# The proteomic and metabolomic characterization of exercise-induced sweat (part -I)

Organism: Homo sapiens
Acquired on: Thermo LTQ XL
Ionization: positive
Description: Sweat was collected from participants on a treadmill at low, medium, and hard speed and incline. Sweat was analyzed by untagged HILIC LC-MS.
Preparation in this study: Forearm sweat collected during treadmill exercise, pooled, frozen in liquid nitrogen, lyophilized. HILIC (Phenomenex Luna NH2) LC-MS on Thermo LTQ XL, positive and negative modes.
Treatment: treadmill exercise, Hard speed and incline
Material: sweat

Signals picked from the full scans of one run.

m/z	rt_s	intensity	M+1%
212.150	57	1.6e5	-
87.091	58	1.5e5	-
74.060	58	1.5e5	-
102.066	59	1.5e5	-
186.862	60	1.8e5	-
74.060	61	1.6e5	-
102.127	63	1.8e5	-
186.879	63	1.5e5	-
235.119	64	5.8e5	-
139.050	66	1.5e7	7
186.871	67	1.6e5	-
136.047	67	1.6e5	-
178.143	67	6.1e5	-
114.066	69	1.6e6	-
227.125	69	4.1e5	-
343.296	69	1.7e5	-
116.070	69	2.5e5	-
86.096	70	1.5e5	-
132.138	71	1.4e5	-
118.086	71	4.0e5	-
90.055	71	2.8e5	-
74.096	73	2.2e6	-
86.096	75	1.4e5	-
287.044	77	1.7e5	-
186.862	77	1.3e5	-
104.107	77	1.1e7	6
181.038	77	1.6e5	-
186.875	79	1.4e5	-
134.117	80	9.0e6	6
283.051	80	1.7e5	-
301.285	83	7.1e5	20
150.112	83	5.2e5	-
164.128	84	1.4e6	-
72.080	85	1.4e5	-
90.091	85	3.2e6	4
120.102	85	3.2e5	-
283.050	87	2.4e5	-
177.043	89	6.1e5	-
285.047	89	3.4e5	-
287.044	89	2.3e5	-
181.038	89	2.3e5	-
179.040	89	7.7e5	-
186.860	90	1.3e5	-
186.882	91	1.5e5	-
217.104	98	1.6e5	-
186.872	104	1.4e5	-
246.170	106	2.5e5	-
139.050	106	1.8e5	-
186.872	106	1.6e5	-
217.104	108	2.2e5	-
104.107	109	2.0e5	-
87.091	113	1.6e5	-
186.881	114	1.4e5	-
139.050	115	1.5e5	-
124.087	115	1.3e5	-
106.086	116	8.0e5	-
88.075	117	3.1e5	-
186.877	118	1.4e5	-
186.884	120	1.4e5	-
139.050	120	1.4e5	-
74.060	120	1.4e5	-
186.872	122	1.5e5	-
217.105	122	1.7e5	-
87.092	124	1.5e5	-
90.091	125	1.3e5	-
231.170	126	3.2e5	-
217.104	126	2.7e5	-
87.091	127	1.5e5	-
195.123	129	2.1e5	-
186.876	131	1.6e5	-
100.112	136	3.9e5	-
74.060	136	1.6e5	-
116.070	137	1.7e5	-
143.048	137	1.7e5	-
126.022	137	3.2e5	-
74.096	142	1.6e6	-
186.859	142	1.4e5	-
61.039	143	1.8e5	-
124.087	146	1.4e5	-
116.070	150	1.7e5	-
217.104	152	1.8e5	-
186.867	154	1.6e5	-
195.122	154	2.2e5	-
182.160	155	2.0e5	-
115.086	155	9.4e5	-
217.104	156	1.7e5	-
61.039	159	1.4e5	-
74.060	162	2.0e5	-
217.105	165	3.3e5	-
186.868	166	1.6e5	-
409.150	168	1.6e5	-
427.160	169	2.7e5	-
118.086	169	6.9e5	-
133.105	172	3.5e5	-
176.113	172	1.1e7	-
132.102	172	4.3e6	-
166.086	172	1.7e6	-
175.109	172	7.6e5	-
138.116	172	6.4e5	-
186.878	173	1.5e5	-
129.104	174	5.5e5	-
167.090	174	1.9e5	-
427.163	177	2.0e5	-
409.148	177	1.5e5	-
186.868	179	1.7e5	-
116.070	180	1.7e5	-
195.123	180	1.7e5	-
105.042	181	4.8e5	-
62.060	181	3.5e5	-
427.160	182	2.4e5	-
86.096	182	4.5e5	-
139.119	183	1.5e7	-
92.110	183	1.3e6	-
409.149	183	2.2e5	-
217.104	185	2.5e5	-
409.153	186	1.6e5	-
217.104	187	2.5e5	-
409.150	188	1.5e5	-
186.883	191	1.6e5	-
124.087	191	1.6e5	-
74.060	191	1.5e5	-
195.123	192	1.3e5	-
217.105	193	1.5e5	-
195.122	197	1.5e5	-
217.105	199	2.1e5	-
409.151	199	2.0e5	-
150.058	202	2.6e5	-
122.081	202	1.7e5	-
156.072	202	6.0e6	-
427.163	203	1.7e5	-
186.871	204	1.5e5	-
138.048	204	3.6e5	-
158.068	204	3.0e5	-
109.063	205	2.3e5	-
427.158	205	1.4e5	-
84.911	205	1.4e5	-
155.069	206	3.2e5	-
87.091	206	1.5e5	-
74.060	210	1.5e5	-
409.150	215	1.7e5	-
205.097	216	1.8e6	13
188.070	216	2.8e5	-
186.868	217	1.6e5	-
123.096	218	1.4e5	-
77.091	219	5.3e5	-
124.100	219	5.9e6	-
118.086	219	3.3e6	6
72.081	220	3.5e5	-
117.074	222	2.7e5	-
122.084	222	1.0e7	-
116.070	222	4.5e6	-
121.081	223	3.7e5	-
75.075	223	1.9e5	-
70.065	224	1.4e5	-
186.864	226	1.5e5	-
74.060	226	1.6e5	-
79.982	226	1.7e5	-
208.884	230	1.8e5	-
124.923	231	1.6e5	-
79.990	232	3.0e7	-
80.987	232	1.5e5	-
186.876	232	1.6e5	-
80.993	232	7.7e5	-
292.844	233	1.5e5	-
81.988	235	2.4e6	-
124.922	235	1.8e5	-
292.845	236	1.6e5	-
186.865	238	1.5e5	-
292.845	238	1.4e5	-
122.924	239	1.1e6	-
206.886	239	7.9e5	-
290.847	239	6.8e5	-
186.864	241	1.6e5	-
74.060	242	1.5e5	-
233.079	245	1.4e5	-
186.899	246	1.4e5	-
186.875	249	1.4e5	-
233.079	252	1.5e5	-
182.081	252	5.3e5	-
233.078	253	2.2e5	-
186.879	254	1.4e5	-
192.108	255	1.5e6	-
124.086	257	1.5e5	-
233.078	259	1.4e5	-
186.881	260	1.4e5	-
74.060	262	1.6e5	-
233.076	262	1.5e5	-
233.078	263	1.8e5	-
124.086	265	1.4e5	-
118.086	269	7.3e5	-
242.925	270	3.1e5	-
236.072	270	2.1e5	-
216.922	271	1.6e5	-
363.930	272	1.4e5	-
186.889	272	1.5e5	-
295.942	272	2.4e5	-
64.008	273	3.0e5	-
64.020	273	9.0e5	-
64.027	273	1.8e5	-
88.075	274	1.8e5	-
